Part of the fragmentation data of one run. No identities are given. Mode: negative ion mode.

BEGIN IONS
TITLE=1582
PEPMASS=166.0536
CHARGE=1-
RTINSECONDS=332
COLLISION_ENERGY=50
166.0537 39
80.9640 5
79.9562 100
END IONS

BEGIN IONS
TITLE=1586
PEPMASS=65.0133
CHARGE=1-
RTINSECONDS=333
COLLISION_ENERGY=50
65.0133 100
64.0055 5
END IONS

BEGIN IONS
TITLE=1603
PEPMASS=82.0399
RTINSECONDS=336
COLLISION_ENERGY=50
82.0399 100
66.0102 3
66.0086 16
65.9974 7
61.0256 2
END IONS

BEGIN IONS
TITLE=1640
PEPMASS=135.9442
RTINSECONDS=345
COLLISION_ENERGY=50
135.9442 13
109.9410 100
END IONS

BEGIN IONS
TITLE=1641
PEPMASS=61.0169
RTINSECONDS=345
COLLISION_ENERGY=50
60.9919 100
60.9669 1
END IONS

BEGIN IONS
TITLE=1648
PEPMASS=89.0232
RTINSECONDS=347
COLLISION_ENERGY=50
89.0233 100
62.0024 6
55.0863 3
END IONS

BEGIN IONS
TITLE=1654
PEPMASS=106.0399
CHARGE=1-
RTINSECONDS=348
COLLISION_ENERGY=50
106.0400 100
79.0290 1
65.0133 20
64.0181 17
END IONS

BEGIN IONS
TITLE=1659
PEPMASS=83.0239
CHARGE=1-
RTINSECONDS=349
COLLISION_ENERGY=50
83.0239 100
68.0004 1
65.0133 1
61.0708 1
END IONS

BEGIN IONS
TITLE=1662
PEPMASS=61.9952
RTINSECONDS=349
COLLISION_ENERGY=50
61.9952 17
61.9872 100
END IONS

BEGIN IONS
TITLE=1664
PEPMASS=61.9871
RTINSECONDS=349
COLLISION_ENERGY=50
61.9952 18
61.9872 100
END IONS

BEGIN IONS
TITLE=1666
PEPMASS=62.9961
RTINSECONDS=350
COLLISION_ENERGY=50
62.9962 100
53.9578 1
END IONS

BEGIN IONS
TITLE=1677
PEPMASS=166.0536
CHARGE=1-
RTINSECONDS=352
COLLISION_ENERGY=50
166.0536 40
80.9640 7
79.9562 100
END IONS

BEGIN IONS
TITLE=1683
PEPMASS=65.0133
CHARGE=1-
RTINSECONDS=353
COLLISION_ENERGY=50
65.0133 100
64.0055 5
END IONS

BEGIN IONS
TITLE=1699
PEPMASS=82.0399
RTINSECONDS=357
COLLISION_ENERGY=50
82.0399 100
66.0086 22
65.9974 7
END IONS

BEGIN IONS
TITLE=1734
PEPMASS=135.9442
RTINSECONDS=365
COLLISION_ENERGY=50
135.9442 13
109.9410 100
END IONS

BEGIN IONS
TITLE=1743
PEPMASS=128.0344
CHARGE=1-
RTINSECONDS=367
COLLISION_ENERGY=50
128.0343 100
124.2062 6
110.2770 7
107.6266 7
85.8260 7
56.1130 6
END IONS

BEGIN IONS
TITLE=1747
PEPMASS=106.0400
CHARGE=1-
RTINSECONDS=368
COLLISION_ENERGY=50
106.0400 100
79.0289 1
65.0133 20
64.0181 18
END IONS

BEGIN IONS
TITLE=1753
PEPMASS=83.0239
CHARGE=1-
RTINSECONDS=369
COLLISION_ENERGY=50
83.0239 100
71.9275 1
68.0004 2
65.0133 2
56.0004 1
END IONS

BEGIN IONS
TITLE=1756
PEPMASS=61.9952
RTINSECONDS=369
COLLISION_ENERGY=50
61.9952 17
61.9872 100
END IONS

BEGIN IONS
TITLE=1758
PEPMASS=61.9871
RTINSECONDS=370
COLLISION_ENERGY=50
61.9952 15
61.9872 100
END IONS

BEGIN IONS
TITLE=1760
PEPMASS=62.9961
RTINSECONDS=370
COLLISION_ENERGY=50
62.9962 100
END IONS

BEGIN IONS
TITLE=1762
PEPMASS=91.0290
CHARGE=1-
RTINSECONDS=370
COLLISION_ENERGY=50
91.0291 100
88.0872 1
74.9896 24
65.0134 3
64.0181 7
64.0055 3
59.9660 3
59.0127 9
53.9310 1
50.0024 44
END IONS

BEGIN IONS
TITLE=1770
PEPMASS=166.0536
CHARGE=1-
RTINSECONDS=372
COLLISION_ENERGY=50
166.0536 38
80.9640 6
79.9562 100
END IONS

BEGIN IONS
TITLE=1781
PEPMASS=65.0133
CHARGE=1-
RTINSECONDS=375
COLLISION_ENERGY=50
65.0133 100
64.0055 4
END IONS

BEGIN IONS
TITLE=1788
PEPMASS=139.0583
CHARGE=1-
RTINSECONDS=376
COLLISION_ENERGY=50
127.9895 37
95.0683 46
94.0620 75
93.0558 84
92.1022 44
92.0495 100
68.9021 34
59.0457 37
END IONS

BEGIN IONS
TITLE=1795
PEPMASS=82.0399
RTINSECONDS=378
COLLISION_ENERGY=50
82.0399 100
66.0086 20
65.9974 7
END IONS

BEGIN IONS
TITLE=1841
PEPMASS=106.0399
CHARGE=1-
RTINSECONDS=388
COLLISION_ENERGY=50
106.0399 100
79.0291 1
65.0133 19
64.0181 15
END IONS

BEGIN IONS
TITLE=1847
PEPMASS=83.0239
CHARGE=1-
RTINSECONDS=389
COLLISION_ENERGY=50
83.0239 100
68.0004 2
65.0133 1
58.9783 1
56.0004 1
END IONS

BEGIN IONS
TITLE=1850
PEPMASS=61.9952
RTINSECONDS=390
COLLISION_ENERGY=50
61.9952 19
61.9872 100
END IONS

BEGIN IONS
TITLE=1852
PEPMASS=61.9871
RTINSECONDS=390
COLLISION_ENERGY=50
61.9952 19
61.9872 100
END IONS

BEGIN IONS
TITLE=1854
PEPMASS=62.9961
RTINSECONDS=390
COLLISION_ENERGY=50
62.9962 100
59.0381 1
END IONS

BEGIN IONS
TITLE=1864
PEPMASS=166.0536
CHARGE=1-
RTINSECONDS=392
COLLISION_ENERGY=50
166.0536 36
80.9640 6
79.9562 100
END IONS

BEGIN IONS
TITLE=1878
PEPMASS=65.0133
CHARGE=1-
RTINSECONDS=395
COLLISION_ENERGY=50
65.0133 100
64.0055 5
END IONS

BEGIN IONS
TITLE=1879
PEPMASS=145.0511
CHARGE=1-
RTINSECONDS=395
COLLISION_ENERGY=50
139.3718 22
138.0691 23
130.8123 25
123.6186 28
123.5723 25
118.0401 100
88.4986 22
76.9487 25
72.3716 23
70.8127 22
67.6362 24
57.6141 22
56.7276 19
END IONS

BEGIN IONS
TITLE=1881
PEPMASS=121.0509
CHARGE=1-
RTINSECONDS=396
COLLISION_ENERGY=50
121.0511 100
93.0334 33
END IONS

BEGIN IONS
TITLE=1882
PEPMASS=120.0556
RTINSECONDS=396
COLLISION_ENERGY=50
120.0557 100
116.6383 4
105.0321 5
75.6089 3
68.5867 4
52.2675 4
END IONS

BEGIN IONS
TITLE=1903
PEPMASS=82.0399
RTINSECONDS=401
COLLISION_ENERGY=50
82.0399 100
79.6627 4
66.0086 14
63.7864 4
63.6679 4
61.2563 4
50.3419 4
END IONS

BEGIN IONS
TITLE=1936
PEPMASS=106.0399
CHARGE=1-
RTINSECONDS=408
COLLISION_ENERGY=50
106.0400 100
79.0289 1
65.0133 20
64.0181 16
END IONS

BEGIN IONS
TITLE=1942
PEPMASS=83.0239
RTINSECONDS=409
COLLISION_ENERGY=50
83.0239 100
68.0004 3
65.9974 1
53.0573 1
END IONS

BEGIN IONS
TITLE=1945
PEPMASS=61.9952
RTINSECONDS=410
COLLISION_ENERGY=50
61.9952 18
61.9872 100
END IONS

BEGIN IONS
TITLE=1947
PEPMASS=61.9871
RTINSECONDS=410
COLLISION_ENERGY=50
61.9952 18
61.9872 100
END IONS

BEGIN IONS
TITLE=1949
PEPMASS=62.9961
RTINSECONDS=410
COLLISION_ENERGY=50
62.9962 100
END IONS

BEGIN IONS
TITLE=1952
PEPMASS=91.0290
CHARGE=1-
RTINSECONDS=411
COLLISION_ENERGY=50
91.0290 100
74.9896 45
65.0134 4
64.0181 7
59.9661 3
59.0126 3
50.0024 43
END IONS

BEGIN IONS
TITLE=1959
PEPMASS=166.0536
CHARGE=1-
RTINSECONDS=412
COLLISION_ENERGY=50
166.0536 39
80.9640 6
79.9562 100
END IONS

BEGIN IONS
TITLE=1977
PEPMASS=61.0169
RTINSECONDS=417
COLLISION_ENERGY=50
61.0170 1
60.9919 100
END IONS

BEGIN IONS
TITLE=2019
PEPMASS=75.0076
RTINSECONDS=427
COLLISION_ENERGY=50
75.0076 100
72.9919 6
66.3402 1
63.7658 1
63.0644 1
62.7793 2
61.2808 1
61.2566 1
61.1889 1
59.9662 2
59.2687 1
END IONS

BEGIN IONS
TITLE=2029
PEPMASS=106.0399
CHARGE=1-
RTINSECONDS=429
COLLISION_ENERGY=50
106.0400 100
95.9034 1
79.0290 1
65.0133 21
64.9350 1
64.0181 16
61.9236 1
END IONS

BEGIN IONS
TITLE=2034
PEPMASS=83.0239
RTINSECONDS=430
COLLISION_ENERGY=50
83.0239 100
68.0004 3
65.0133 3
56.0224 1
53.0650 1
51.9873 1
END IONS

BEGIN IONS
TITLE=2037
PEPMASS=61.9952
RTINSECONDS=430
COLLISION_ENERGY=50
61.9952 22
61.9872 100
END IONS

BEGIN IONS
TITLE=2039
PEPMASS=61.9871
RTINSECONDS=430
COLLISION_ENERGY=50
61.9952 23
61.9872 100
END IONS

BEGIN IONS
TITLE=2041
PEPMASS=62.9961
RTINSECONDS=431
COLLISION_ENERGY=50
62.9961 100
62.9698 1
END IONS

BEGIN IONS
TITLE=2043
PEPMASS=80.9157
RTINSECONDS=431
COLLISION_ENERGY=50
80.9157 100
65.0133 1
END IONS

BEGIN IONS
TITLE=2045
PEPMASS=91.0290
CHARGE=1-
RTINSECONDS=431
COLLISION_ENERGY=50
91.0290 100
74.9896 47
69.9751 2
64.0181 7
64.0055 3
59.9660 4
50.0024 43
END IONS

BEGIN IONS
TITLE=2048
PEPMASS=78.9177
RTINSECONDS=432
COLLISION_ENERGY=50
78.9657 3
78.9177 100
END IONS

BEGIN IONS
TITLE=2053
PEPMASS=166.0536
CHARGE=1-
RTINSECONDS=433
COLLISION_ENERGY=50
166.0536 37
80.9640 6
79.9562 100
END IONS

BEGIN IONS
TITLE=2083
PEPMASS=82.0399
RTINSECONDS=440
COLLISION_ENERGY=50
82.0399 100
66.0086 13
65.9974 8
55.0566 3
END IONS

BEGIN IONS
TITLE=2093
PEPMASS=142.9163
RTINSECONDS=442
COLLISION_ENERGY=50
141.3344 96
126.3414 86
106.1679 90
84.7410 84
79.0593 83
69.3408 89
69.0913 100
63.6259 82
END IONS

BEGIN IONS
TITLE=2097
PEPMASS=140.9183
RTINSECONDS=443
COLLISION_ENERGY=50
125.3526 84
75.9139 100
55.1112 97
51.7615 98
END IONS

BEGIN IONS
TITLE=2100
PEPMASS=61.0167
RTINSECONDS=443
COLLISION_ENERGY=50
60.9919 100
60.9668 1
END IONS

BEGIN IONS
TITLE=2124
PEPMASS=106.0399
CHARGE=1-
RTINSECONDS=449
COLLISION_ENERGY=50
106.0400 100
101.9875 1
79.0291 1
65.0133 20
64.0181 16
52.9407 1
END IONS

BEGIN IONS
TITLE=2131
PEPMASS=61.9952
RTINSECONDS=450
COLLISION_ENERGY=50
61.9952 30
61.9872 100
END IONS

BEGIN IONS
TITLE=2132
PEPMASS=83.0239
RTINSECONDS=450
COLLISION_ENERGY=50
83.0239 100
68.0004 2
65.0134 2
58.9158 1
END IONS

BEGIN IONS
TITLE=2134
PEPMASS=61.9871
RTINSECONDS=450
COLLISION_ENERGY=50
61.9952 31
61.9872 100
60.9919 1
END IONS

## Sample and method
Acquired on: Q Exactive
Run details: method: data-dependent acquisition, negative mode, collision energy 50; run type: pooled QC; chromatography: HILIC; SeQuant ZIC- pHILIC (150 x 2.1mm,5um); material: Marine particulate matter
Dataset: Homarine catabolism: Isotope-tracing metabolomics experiments for cruise TN397
